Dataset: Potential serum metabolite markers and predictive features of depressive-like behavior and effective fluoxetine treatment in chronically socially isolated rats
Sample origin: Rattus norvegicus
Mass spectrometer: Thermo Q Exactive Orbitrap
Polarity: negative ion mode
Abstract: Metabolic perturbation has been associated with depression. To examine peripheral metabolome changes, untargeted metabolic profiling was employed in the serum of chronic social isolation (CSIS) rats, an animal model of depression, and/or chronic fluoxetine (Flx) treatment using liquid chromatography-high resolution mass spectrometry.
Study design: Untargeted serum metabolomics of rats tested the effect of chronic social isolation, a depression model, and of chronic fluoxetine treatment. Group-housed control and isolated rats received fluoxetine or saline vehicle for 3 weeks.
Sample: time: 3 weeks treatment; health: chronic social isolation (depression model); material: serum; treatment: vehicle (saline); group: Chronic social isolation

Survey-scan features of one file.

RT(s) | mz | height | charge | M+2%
331 | 360.9983 | 1.3e4 | - | -
331 | 165.9069 | 1.1e4 | - | -
331 | 145.0418 | 1.1e4 | - | -
331 | 204.9449 | 1.1e4 | - | -
331 | 108.0468 | 1.0e4 | - | -
331 | 213.0884 | 1.0e4 | - | -
335 | 404.9665 | 9.3e4 | - | -
335 | 513.1361 | 9.0e4 | 1 | -
335 | 406.9634 | 8.6e4 | - | -
335 | 123.9722 | 7.4e4 | - | -
335 | 243.0754 | 6.2e4 | - | -
335 | 89.0468 | 4.9e4 | - | -
335 | 82.0302 | 4.1e4 | - | -
335 | 408.9604 | 3.4e4 | - | -
335 | 187.8618 | 3.3e4 | - | -
335 | 318.0207 | 3.0e4 | - | -
335 | 297.9559 | 2.6e4 | - | -
335 | 361.0880 | 2.6e4 | - | -
335 | 393.1153 | 2.2e4 | - | -
335 | 555.2388 | 1.8e4 | - | -
335 | 159.0312 | 1.6e4 | - | -
335 | 141.8691 | 1.4e4 | - | -
335 | 278.0700 | 1.3e4 | - | -
338 | 484.0667 | 3.4e5 | 1 | -
338 | 160.0414 | 2.8e5 | - | -
338 | 261.0073 | 1.7e5 | 1 | -
338 | 536.2096 | 1.1e5 | 1 | -
338 | 133.0155 | 1.1e5 | - | -
338 | 475.0663 | 6.5e4 | - | -
338 | 152.9987 | 3.6e4 | - | -
338 | 244.0286 | 3.3e4 | - | -
338 | 79.9568 | 2.5e4 | - | -
338 | 237.9927 | 2.3e4 | - | -
338 | 485.9784 | 2.2e4 | - | -
338 | 111.0102 | 1.5e4 | - | -
338 | 150.0240 | 1.3e4 | - | -
338 | 758.3546 | 1.3e4 | - | -
338 | 135.0205 | 1.2e4 | - | -
341 | 230.9971 | 4.2e5 | 1 | 4
341 | 269.0666 | 2.6e5 | 1 | -
341 | 173.0100 | 1.5e5 | - | -
341 | 246.9918 | 6.1e4 | - | -
341 | 188.9870 | 3.7e4 | - | -
341 | 570.1943 | 3.7e4 | - | -
341 | 332.0623 | 3.3e4 | - | -
341 | 138.0319 | 3.3e4 | - | -
341 | 324.9749 | 3.0e4 | - | -
341 | 85.0299 | 2.5e4 | - | -
341 | 443.0197 | 2.0e4 | - | -
341 | 79.9572 | 1.9e4 | - | -
341 | 181.0337 | 1.9e4 | - | -
341 | 201.8028 | 1.5e4 | - | -
341 | 118.0241 | 1.4e4 | - | -
341 | 116.9221 | 1.3e4 | - | -
341 | 303.2327 | 1.3e4 | - | -
341 | 60.0004 | 1.1e4 | - | -
341 | 181.0516 | 9.0e3 | - | -
341 | 191.0108 | 8.0e3 | - | -
345 | 231.0988 | 2.0e5 | 1 | -
345 | 308.1172 | 1.7e5 | 1 | 7
345 | 473.1809 | 1.3e5 | - | -
345 | 66.0097 | 1.3e5 | - | -
345 | 71.0139 | 1.2e5 | - | -
345 | 217.0529 | 9.3e4 | - | -
345 | 158.0469 | 7.4e4 | - | -
345 | 533.1447 | 5.7e4 | - | -
345 | 93.0100 | 4.1e4 | - | -
345 | 567.1290 | 3.9e4 | - | -
345 | 89.0340 | 3.8e4 | - | -
345 | 265.0111 | 2.9e4 | - | -
345 | 216.0566 | 2.0e4 | - | -
345 | 359.1347 | 1.6e4 | - | -
345 | 144.9608 | 9.4e3 | - | -
348 | 514.2842 | 3.9e5 | 1 | 4
348 | 232.9763 | 3.4e5 | 1 | -
348 | 173.0575 | 2.8e5 | 1 | 8
348 | 129.0570 | 2.4e5 | - | -
348 | 235.0686 | 9.9e4 | - | -
348 | 96.0099 | 8.5e4 | - | -
348 | 507.1652 | 8.3e4 | - | -
348 | 157.0376 | 7.8e4 | - | -
348 | 282.1346 | 7.7e4 | 1 | -
348 | 619.2719 | 7.3e4 | 1 | -
348 | 362.1013 | 5.2e4 | - | -
348 | 206.0826 | 5.2e4 | - | -
348 | 470.3485 | 4.9e4 | - | -
348 | 155.0474 | 3.5e4 | - | -
348 | 281.2483 | 2.5e4 | - | -
348 | 236.9715 | 2.4e4 | - | -
348 | 653.2567 | 2.1e4 | - | -
348 | 294.0943 | 2.0e4 | - | -
348 | 186.0930 | 1.9e4 | - | -
348 | 364.0982 | 1.5e4 | - | -
348 | 105.0241 | 1.3e4 | - | -
348 | 291.1585 | 1.0e4 | - | -
348 | 204.0129 | 9.8e3 | - | -
351 | 147.0310 | 3.4e5 | - | -
351 | 117.0207 | 2.0e5 | - | -
351 | 389.1202 | 1.7e5 | 1 | -
351 | 336.1519 | 7.5e4 | - | -
351 | 208.0620 | 4.2e4 | - | -
351 | 219.0322 | 3.4e4 | - | -
351 | 468.3329 | 2.7e4 | - | -
351 | 399.1474 | 2.6e4 | - | -
351 | 144.0829 | 2.0e4 | - | -
351 | 126.0209 | 1.9e4 | - | -
351 | 432.1510 | 1.7e4 | - | -
351 | 411.1023 | 1.4e4 | - | -
351 | 276.0181 | 1.4e4 | - | -
351 | 188.0936 | 1.2e4 | - | -
351 | 185.1190 | 1.0e4 | - | -
351 | 472.0781 | 9.9e3 | - | -
351 | 195.0340 | 9.7e3 | - | -
351 | 144.1040 | 9.5e3 | - | -
351 | 164.0727 | 8.8e3 | - | -
355 | 444.3331 | 5.3e4 | - | -
355 | 340.0455 | 3.5e4 | - | -
355 | 255.2329 | 3.2e4 | - | -
355 | 773.5338 | 2.3e4 | 1 | -
355 | 233.0477 | 2.1e4 | - | -
355 | 107.0247 | 1.9e4 | - | -
355 | 364.0166 | 1.6e4 | - | -
355 | 172.0625 | 1.6e4 | - | -
355 | 775.5475 | 9.8e3 | - | -
355 | 127.9406 | 9.2e3 | - | -
358 | 204.0518 | 8.7e4 | - | -
358 | 253.0354 | 8.3e4 | - | -
358 | 251.0861 | 7.5e4 | - | -
358 | 805.4164 | 4.7e4 | 1 | -
358 | 747.5190 | 3.3e4 | 1 | -
358 | 185.0574 | 3.1e4 | - | -
358 | 205.0359 | 2.7e4 | - | -
358 | 745.5026 | 2.4e4 | 1 | -
361 | 144.0466 | 2.5e5 | - | -
361 | 129.0570 | 2.4e5 | - | -
361 | 188.0361 | 2.2e5 | - | -
361 | 137.0368 | 4.4e4 | - | -
361 | 332.0734 | 4.4e4 | - | -
361 | 454.0447 | 2.3e4 | - | -
361 | 305.0543 | 2.3e4 | - | -
361 | 190.0729 | 2.2e4 | - | -
361 | 261.0727 | 1.5e4 | - | -
361 | 217.0725 | 1.4e4 | - | -
361 | 119.0265 | 1.3e4 | - | -
361 | 231.0320 | 1.1e4 | - | -
361 | 391.1246 | 1.1e4 | - | -
365 | 473.1451 | 4.4e5 | 1 | 4
365 | 147.0310 | 3.7e5 | - | -
365 | 248.1504 | 2.8e5 | 1 | -
365 | 187.0427 | 2.3e5 | - | -
365 | 301.0564 | 2.1e5 | 1 | -
365 | 203.0376 | 2.0e5 | - | -
365 | 510.2300 | 1.7e5 | 1 | -
365 | 280.0784 | 1.3e5 | 1 | -
365 | 243.9680 | 1.0e5 | - | -
365 | 152.1091 | 8.7e4 | - | -
365 | 390.1576 | 8.2e4 | 1 | -
365 | 115.0778 | 7.3e4 | - | -
365 | 236.0601 | 4.7e4 | - | -
365 | 130.0885 | 4.4e4 | - | -
365 | 481.1826 | 3.3e4 | - | -
365 | 181.0185 | 3.2e4 | - | -
365 | 140.1093 | 3.1e4 | - | -
365 | 412.1826 | 3.1e4 | - | -
365 | 406.1526 | 2.7e4 | - | -
365 | 350.0991 | 2.4e4 | - | -
365 | 392.0651 | 2.3e4 | - | -
365 | 110.0988 | 2.3e4 | - | -
365 | 179.1159 | 2.2e4 | - | -
365 | 134.0988 | 2.2e4 | - | -
365 | 346.1680 | 2.0e4 | - | -
365 | 199.0731 | 2.0e4 | - | -
365 | 416.1229 | 1.9e4 | - | -
365 | 194.1193 | 1.7e4 | - | -
365 | 253.0598 | 1.6e4 | - | -
365 | 433.0679 | 1.6e4 | - | -
365 | 170.1195 | 1.6e4 | - | -
365 | 173.9633 | 1.3e4 | - | -
365 | 161.0230 | 1.2e4 | - | -
365 | 218.0809 | 1.2e4 | - | -
365 | 232.0513 | 1.2e4 | - | -
365 | 484.1670 | 8.3e3 | - | -
365 | 353.2002 | 8.1e3 | - | -
365 | 218.0563 | 7.4e3 | - | -
368 | 234.0080 | 4.8e5 | 1 | -
368 | 585.2876 | 4.3e5 | 1 | 6
368 | 86.0002 | 2.5e5 | - | -
368 | 328.1168 | 2.4e5 | 1 | 33
368 | 191.0205 | 1.9e5 | 1 | -
368 | 299.1571 | 1.9e5 | 1 | -
368 | 280.0860 | 1.4e5 | - | -
368 | 398.1667 | 7.6e4 | 1 | -
368 | 89.0475 | 6.8e4 | - | -
368 | 393.0367 | 6.6e4 | - | -
368 | 362.1531 | 5.4e4 | - | -
368 | 377.1178 | 5.2e4 | 1 | -
368 | 592.3048 | 4.5e4 | - | -
368 | 468.1719 | 4.1e4 | - | -
368 | 594.2041 | 4.0e4 | - | -
368 | 607.2695 | 3.5e4 | - | -
